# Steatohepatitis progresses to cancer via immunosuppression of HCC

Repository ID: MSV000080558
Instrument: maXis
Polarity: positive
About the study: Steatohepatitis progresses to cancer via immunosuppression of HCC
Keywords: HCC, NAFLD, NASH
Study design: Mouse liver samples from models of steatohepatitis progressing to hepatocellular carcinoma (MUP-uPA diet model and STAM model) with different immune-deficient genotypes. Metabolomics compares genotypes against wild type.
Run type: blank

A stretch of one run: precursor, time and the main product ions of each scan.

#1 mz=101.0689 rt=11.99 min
76.930	39
79.995	37
98.004	22
101.069	999

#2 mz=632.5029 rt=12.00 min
151.075	57
177.093	70
202.120	107
207.009	54
230.201	49
310.252	49
311.140	48
338.176	118
350.173	45
355.220	46
360.007	51
371.004	53
434.305	57
606.540	63
616.471	203
617.465	77
618.476	57
632.505	999

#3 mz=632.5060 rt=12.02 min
151.071	53
177.091	45
194.018	40
202.123	93
256.042	34
281.049	32
337.172	81
350.181	58
367.226	39
558.378	33
572.436	40
616.481	176
617.469	111
618.473	39
620.858	33
624.399	39
630.350	50
632.505	999

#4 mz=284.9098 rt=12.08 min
80.944	113
100.075	97
181.077	101
215.887	122
216.924	243
220.804	97
233.902	546
238.874	151
239.003	109
239.881	134
243.880	109
251.881	105
251.908	113
256.884	126
261.892	999
263.886	147
279.907	197
280.094	105

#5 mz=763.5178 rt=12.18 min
97.073	26
101.069	916
124.998	61
184.072	999
185.075	73
269.252	28
350.216	26
419.320	27
525.861	27
560.361	26
708.170	29
752.417	39
757.198	34
759.575	39
760.505	53
760.586	314
761.478	28
761.590	176

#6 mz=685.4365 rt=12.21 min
123.116	21
126.069	29
195.803	28
233.168	24
278.283	22
280.263	24
284.815	24
301.014	24
355.066	26
359.022	26
371.104	27
421.249	23
496.256	23
663.557	27
664.610	22
682.661	54
683.933	22
685.435	999

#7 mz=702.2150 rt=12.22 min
184.072	281
209.013	246
223.069	472
225.042	176
266.998	172
281.050	226
285.012	258
297.084	183
299.059	535
355.073	445
356.066	230
359.024	281
371.100	999
372.106	230
445.118	219
446.133	183
698.954	421
699.444	183

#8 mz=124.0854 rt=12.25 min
83.057	20
84.041	11
100.947	8
105.954	12
124.085	999

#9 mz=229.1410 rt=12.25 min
116.947	64
128.961	43
137.983	82
142.990	78
147.089	78
159.091	149
163.964	89
164.953	114
181.967	78
184.886	89
185.076	64
186.102	110
186.976	103
189.114	64
192.988	57
229.142	999

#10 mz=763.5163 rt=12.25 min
99.055	51
101.069	999
102.071	48
172.060	39
184.073	971
185.075	75
273.186	33
318.183	30
344.900	31
476.346	32
693.990	32
759.580	32
760.307	32
760.502	51
760.585	275
761.512	33
761.590	153
763.505	68

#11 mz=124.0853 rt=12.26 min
83.061	13
85.037	12
115.099	13
115.963	7
124.086	999

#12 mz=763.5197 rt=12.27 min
101.069	785
102.071	48
125.000	46
184.073	999
185.071	35
186.126	34
285.013	33
293.241	36
457.249	33
644.605	35
665.418	45
688.317	47
707.747	39
753.457	35
759.239	36
760.586	242
761.510	39
761.592	90

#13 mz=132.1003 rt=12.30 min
85.062	50
86.094	283
88.002	56
97.008	68
103.960	70
107.004	35
111.017	234
115.961	35
117.958	39
121.907	25
121.965	999
123.964	215
132.100	619

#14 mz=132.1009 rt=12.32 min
86.094	261
97.008	93
98.006	53
100.011	91
103.954	23
104.006	25
105.956	26
108.009	49
115.961	84
121.964	999
123.961	70
132.100	502

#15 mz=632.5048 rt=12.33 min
151.072	29
202.121	51
295.139	27
306.145	35
320.167	48
348.196	26
349.176	29
350.172	48
351.178	27
353.201	44
354.211	54
366.205	83
367.204	24
586.448	25
615.462	32
616.471	212
617.473	43
632.503	999

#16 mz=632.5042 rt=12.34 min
151.073	24
202.123	89
306.146	24
308.147	22
310.144	33
320.162	27
322.146	36
338.173	24
349.176	22
350.175	45
351.182	26
366.210	37
588.437	24
615.484	22
616.471	104
617.479	77
618.473	29
632.501	999

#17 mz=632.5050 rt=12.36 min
151.073	53
202.118	51
203.127	22
217.151	20
306.149	37
307.153	23
324.155	25
338.161	25
349.177	37
350.179	34
353.195	39
354.195	25
366.211	59
588.433	20
604.171	22
616.469	109
617.478	49
632.505	999

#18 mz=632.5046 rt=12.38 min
151.072	34
202.120	24
264.268	23
272.706	20
321.142	27
321.181	24
323.162	29
338.176	40
349.175	48
350.173	33
354.207	23
366.215	64
371.099	20
416.372	29
616.469	110
617.477	74
629.472	19
632.502	999

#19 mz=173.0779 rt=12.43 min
114.036	81
130.034	67
130.057	148
134.067	50
173.077	999

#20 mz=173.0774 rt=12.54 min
87.041	63
92.902	73
130.059	295
133.929	124
144.101	133
148.976	146
151.049	111
156.136	67
173.078	999

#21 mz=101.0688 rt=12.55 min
82.931	28
83.081	24
88.999	31
98.007	34
101.069	999

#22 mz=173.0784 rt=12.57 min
130.059	207
133.926	100
139.983	34
151.937	60
158.963	115
173.075	999

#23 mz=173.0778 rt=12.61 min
89.938	33
130.060	130
133.930	136
148.956	79
156.987	88
173.078	999

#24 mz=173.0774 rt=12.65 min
130.061	298
150.979	114
151.938	137
171.042	104
173.078	999

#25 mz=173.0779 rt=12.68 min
114.063	48
130.061	173
130.931	33
131.830	28
133.932	55
173.076	999

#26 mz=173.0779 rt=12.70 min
104.992	105
111.920	53
130.060	332
133.930	89
133.972	81
148.940	105
148.974	89
151.939	170
173.076	999

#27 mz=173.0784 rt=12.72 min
130.064	84
148.971	121
151.936	44
173.079	999

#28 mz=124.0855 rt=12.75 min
82.931	9
83.057	15
105.952	8
115.964	13
121.965	6
124.085	999

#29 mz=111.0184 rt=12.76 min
78.995	133
82.934	92
88.002	298
89.000	133
94.040	128
97.010	999
97.083	165
98.006	133
100.011	257
101.014	160
106.012	486
107.012	105
109.012	211
111.020	170

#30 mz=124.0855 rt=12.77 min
83.056	19
124.086	999

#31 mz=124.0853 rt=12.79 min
80.047	12
107.056	6
115.963	7
124.086	999

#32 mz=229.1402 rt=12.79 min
80.945	80
90.975	65
115.962	63
116.948	70
119.975	48
129.967	48
135.002	48
140.047	53
145.954	99
159.967	77
160.937	63
163.965	109
186.979	126
188.976	53
190.041	77
193.166	53
201.016	63
229.142	999

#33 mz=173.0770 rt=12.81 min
148.975	49
151.937	49
154.936	90
173.078	999

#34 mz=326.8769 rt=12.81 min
80.946	237
109.100	139
158.963	425
162.913	158
179.001	173
210.089	134
220.875	208
235.908	218
238.879	168
243.885	336
251.911	178
253.902	257
261.892	999
263.882	460
267.911	143
279.906	633
284.909	262
302.918	139

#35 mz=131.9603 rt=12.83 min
86.094	235
91.963	48
109.017	42
111.018	65
112.015	40
116.969	90
117.958	40
121.022	99
121.964	999
131.964	135

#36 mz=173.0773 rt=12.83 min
116.968	81
130.063	171
146.069	81
158.971	81
173.079	999

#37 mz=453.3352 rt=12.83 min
80.946	111
90.969	125
158.970	139
184.896	111
187.035	999
188.037	163
226.954	181
228.941	111
284.039	116
309.899	135
324.810	98
360.761	190
408.906	107
408.971	111
409.779	125
414.972	102
435.310	223
445.316	125

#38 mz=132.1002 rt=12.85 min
78.998	37
80.937	29
83.034	29
86.093	381
88.004	81
88.999	53
101.097	31
111.020	123
114.948	44
115.964	32
117.961	47
120.024	126
121.021	47
121.855	18
121.964	999
123.962	202
132.100	39

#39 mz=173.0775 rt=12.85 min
113.030	106
133.928	251
154.933	124
158.958	60
173.075	999

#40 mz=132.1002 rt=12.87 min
86.093	150
90.966	37
110.997	44
112.018	99
121.964	999
123.963	143
132.102	264

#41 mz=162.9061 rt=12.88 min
80.942	40
111.001	115
117.978	253
119.973	111
121.964	74
123.091	91
129.973	84
132.014	95
135.993	54
148.085	81
162.906	999

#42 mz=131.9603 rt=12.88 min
82.052	47
86.092	253
88.002	55
90.974	75
106.016	24
121.964	999
123.960	31
131.961	171

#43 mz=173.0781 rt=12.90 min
118.975	75
130.056	301
133.929	55
148.977	222
151.939	143
173.076	999

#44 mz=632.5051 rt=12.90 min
172.078	65
200.075	77
202.121	214
250.252	83
305.139	74
306.141	101
335.165	74
349.185	85
353.188	99
354.206	92
367.204	85
478.331	88
558.399	79
603.747	74
616.473	326
617.466	97
618.449	72
632.503	999

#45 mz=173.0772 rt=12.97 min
90.974	154
92.897	86
130.060	245
131.065	77
133.926	77
148.976	64
151.942	91
151.977	104
158.095	118
173.078	999

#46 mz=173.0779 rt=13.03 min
130.059	148
133.933	232
150.968	123
156.993	94
158.976	148
173.078	999

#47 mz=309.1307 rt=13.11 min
80.949	186
107.966	117
135.005	139
138.910	77
140.897	95
164.918	77
193.121	69
238.912	95
242.843	117
251.001	102
251.089	102
262.131	84
270.164	80
273.180	135
275.169	91
282.134	102
307.155	80
309.131	999

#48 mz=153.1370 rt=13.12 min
109.030	38
153.137	999

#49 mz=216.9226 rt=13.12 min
80.945	999
82.943	500
90.974	363
108.002	484
133.927	378
147.955	242
148.938	242
151.938	318
153.933	333
158.962	318
161.125	363
174.951	409
176.950	318
177.110	348
192.969	272
201.115	560

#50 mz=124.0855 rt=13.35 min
83.057	15
100.949	16
115.963	7
116.970	11
121.947	11
121.966	11
124.085	999

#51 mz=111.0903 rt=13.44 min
82.930	94
87.997	151
88.958	182
88.999	151
97.009	999
98.007	198
100.102	161
101.945	73
107.010	156
109.018	328
111.089	744

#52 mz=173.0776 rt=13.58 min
130.059	122
131.063	49
133.073	53
148.938	122
150.979	80
161.965	75
173.078	999

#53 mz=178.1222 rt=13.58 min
119.049	215
133.070	109
136.086	75
178.125	999

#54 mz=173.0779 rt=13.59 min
143.073	68
148.977	118
150.928	109
150.972	86
158.967	38
173.077	999

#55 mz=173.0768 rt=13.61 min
130.061	108
133.914	101
148.975	44
150.972	67
151.937	84
155.064	71
173.078	999

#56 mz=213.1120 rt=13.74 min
84.077	115
130.083	242
162.991	65
170.128	102
171.200	94
172.016	53
173.093	119
213.112	999

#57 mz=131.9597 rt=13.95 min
86.094	92
97.004	41
98.007	36
99.000	56
120.975	21
121.964	999
123.964	33
131.961	292

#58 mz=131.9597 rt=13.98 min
86.094	259
111.019	70
121.964	999
131.963	128

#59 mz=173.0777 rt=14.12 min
129.948	104
130.061	108
149.940	74
150.975	87
160.086	82
173.078	999

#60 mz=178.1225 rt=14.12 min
96.040	123
119.044	108
134.087	97
137.089	71
138.100	85
145.031	163
155.932	41
178.120	999
